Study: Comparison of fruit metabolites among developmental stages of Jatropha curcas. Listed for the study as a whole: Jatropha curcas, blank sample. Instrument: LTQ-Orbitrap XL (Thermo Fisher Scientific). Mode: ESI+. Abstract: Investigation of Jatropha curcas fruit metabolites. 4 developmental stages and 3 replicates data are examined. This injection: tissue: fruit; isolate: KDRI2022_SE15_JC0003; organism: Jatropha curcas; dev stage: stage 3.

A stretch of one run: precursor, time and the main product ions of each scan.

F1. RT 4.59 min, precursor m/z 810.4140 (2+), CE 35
**Weak** 308.186; 439.225; 456.213; 538.291; 626.180; 671.489; 728.627; 788.905; 789.540; 802.503; 1067.461; 1223.720
**Medium** 665.869; 666.518; 722.297; 723.082; 727.682; 738.010; 793.147; 793.993; 801.753; 994.332; 995.347; 1065.460; 1066.472; 1165.453; 1166.585; 1221.445; 1222.508
**Strong** 679.831; 680.547; 788.116; 1164.474
**Very strong** 736.310; 737.017

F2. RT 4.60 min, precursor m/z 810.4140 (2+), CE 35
**Weak** 308.244; 439.163; 456.195; 538.235; 555.308; 609.286; 671.409; 682.038; 728.601; 995.410; 1067.516; 1223.447; 1358.519
**Medium** 665.818; 666.649; 722.590; 723.503; 727.793; 788.105; 788.996; 793.138; 794.109; 802.513; 994.536; 1065.372; 1066.456; 1165.502; 1166.562; 1221.531; 1222.546
**Strong** 679.835; 680.631; 801.807; 1164.452
**Very strong** 736.310; 737.109

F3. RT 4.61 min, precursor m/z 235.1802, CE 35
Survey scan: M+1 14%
**Medium** 87.054
**Very strong** 86.054

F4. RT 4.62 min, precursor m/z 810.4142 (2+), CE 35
**Weak** 308.214; 456.219; 538.237; 626.365; 667.076; 671.210; 681.374; 723.840; 792.745; 795.185; 995.432; 1067.530; 1223.602; 1358.730
**Medium** 665.821; 666.449; 722.340; 723.008; 727.866; 787.792; 788.543; 793.729; 801.818; 994.443; 1065.406; 1066.396; 1165.490; 1166.479; 1221.431; 1222.456
**Strong** 679.754; 680.508; 736.944; 737.694; 1164.452
**Very strong** 736.339

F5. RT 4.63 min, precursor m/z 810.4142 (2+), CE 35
**Weak** 308.232; 456.222; 681.513; 723.472; 727.570; 728.471; 789.487; 793.571; 994.359; 1066.456; 1166.445
**Medium** 665.898; 666.527; 722.661; 737.576; 787.878; 788.555; 802.562; 1065.459; 1164.425; 1165.471; 1221.524; 1222.546
**Strong** 679.859; 680.474; 801.808
**Very strong** 736.572

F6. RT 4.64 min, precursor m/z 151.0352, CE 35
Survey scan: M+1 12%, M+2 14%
**Weak** 110.967; 127.837
**Very strong** 109.977

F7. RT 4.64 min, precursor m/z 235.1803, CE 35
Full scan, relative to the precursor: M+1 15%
**Weak** 151.097; 213.074
**Medium** 166.043; 195.035
**Strong** 87.038
**Very strong** 86.077

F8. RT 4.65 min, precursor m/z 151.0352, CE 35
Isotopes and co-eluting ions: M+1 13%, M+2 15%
**Weak** 127.846
**Medium** 111.014
**Very strong** 109.930

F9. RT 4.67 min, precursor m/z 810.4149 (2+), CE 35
**Weak** 308.278; 438.927; 456.376; 538.276; 555.274; 611.529; 657.643; 723.550; 727.658; 728.522; 780.183; 789.339; 792.839; 995.395; 1223.521; 1358.600
**Medium** 665.865; 666.578; 681.422; 722.642; 787.877; 788.513; 793.530; 801.785; 994.435; 1065.441; 1066.414; 1165.531; 1166.549; 1221.526; 1222.513
**Strong** 679.832; 680.471; 1164.446
**Very strong** 736.312; 737.054

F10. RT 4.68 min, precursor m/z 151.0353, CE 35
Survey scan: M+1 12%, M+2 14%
**Weak** 127.857
**Medium** 110.970
**Very strong** 109.947

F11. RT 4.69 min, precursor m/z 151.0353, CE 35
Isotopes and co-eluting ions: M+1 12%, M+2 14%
**Weak** 128.916; 129.889
**Medium** 110.050
**Very strong** 110.985; 111.995

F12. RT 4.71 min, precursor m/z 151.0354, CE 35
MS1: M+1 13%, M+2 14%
**Weak** 111.011; 127.855
**Very strong** 110.020

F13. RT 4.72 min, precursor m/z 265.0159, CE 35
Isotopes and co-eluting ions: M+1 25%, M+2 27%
**Medium** 241.663
**Very strong** 223.893

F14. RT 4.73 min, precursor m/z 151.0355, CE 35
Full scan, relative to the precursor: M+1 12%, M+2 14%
**Weak** 110.978; 127.948
**Very strong** 110.039

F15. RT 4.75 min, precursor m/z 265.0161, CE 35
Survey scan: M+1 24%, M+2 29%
**Medium** 241.681
**Very strong** 223.851

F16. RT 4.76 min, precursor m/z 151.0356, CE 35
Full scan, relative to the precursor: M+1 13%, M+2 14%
**Medium** 111.009; 127.910
**Very strong** 109.985

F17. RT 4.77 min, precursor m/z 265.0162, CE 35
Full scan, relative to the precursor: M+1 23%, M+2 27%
**Medium** 241.735
**Very strong** 223.927

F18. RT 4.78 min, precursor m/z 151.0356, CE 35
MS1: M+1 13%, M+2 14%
**Weak** 127.945
**Medium** 110.983
**Very strong** 109.957

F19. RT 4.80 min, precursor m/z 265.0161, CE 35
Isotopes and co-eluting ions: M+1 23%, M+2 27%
**Medium** 241.692
**Very strong** 223.871

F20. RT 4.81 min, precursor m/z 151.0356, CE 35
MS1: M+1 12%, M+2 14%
**Weak** 127.875
**Medium** 111.056
**Very strong** 109.968

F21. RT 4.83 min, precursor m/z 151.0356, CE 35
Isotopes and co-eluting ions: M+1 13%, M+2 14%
**Weak** 127.871
**Medium** 110.973
**Very strong** 109.996

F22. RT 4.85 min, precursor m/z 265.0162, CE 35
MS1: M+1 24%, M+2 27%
**Weak** 241.305
**Medium** 241.966
**Very strong** 223.929

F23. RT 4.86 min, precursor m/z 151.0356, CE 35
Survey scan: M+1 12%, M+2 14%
**Weak** 127.922
**Medium** 111.009
**Very strong** 109.948

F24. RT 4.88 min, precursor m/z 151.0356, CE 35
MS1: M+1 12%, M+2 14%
**Weak** 127.886
**Medium** 111.014
**Very strong** 109.979

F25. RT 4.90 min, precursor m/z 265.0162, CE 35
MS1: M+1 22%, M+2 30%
**Medium** 241.686
**Very strong** 223.920

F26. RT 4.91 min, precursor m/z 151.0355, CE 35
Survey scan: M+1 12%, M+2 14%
**Medium** 111.000; 127.903
**Very strong** 109.962

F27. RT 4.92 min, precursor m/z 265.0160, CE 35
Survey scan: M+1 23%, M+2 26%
**Weak** 241.158
**Medium** 241.785
**Very strong** 223.930

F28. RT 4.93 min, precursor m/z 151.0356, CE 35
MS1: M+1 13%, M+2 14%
**Weak** 127.953
**Medium** 110.997
**Very strong** 109.998

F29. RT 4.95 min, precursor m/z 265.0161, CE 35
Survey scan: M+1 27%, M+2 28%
**Medium** 241.724
**Very strong** 223.942

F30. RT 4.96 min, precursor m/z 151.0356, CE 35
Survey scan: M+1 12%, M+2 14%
**Weak** 127.929
**Medium** 110.970
**Very strong** 109.979
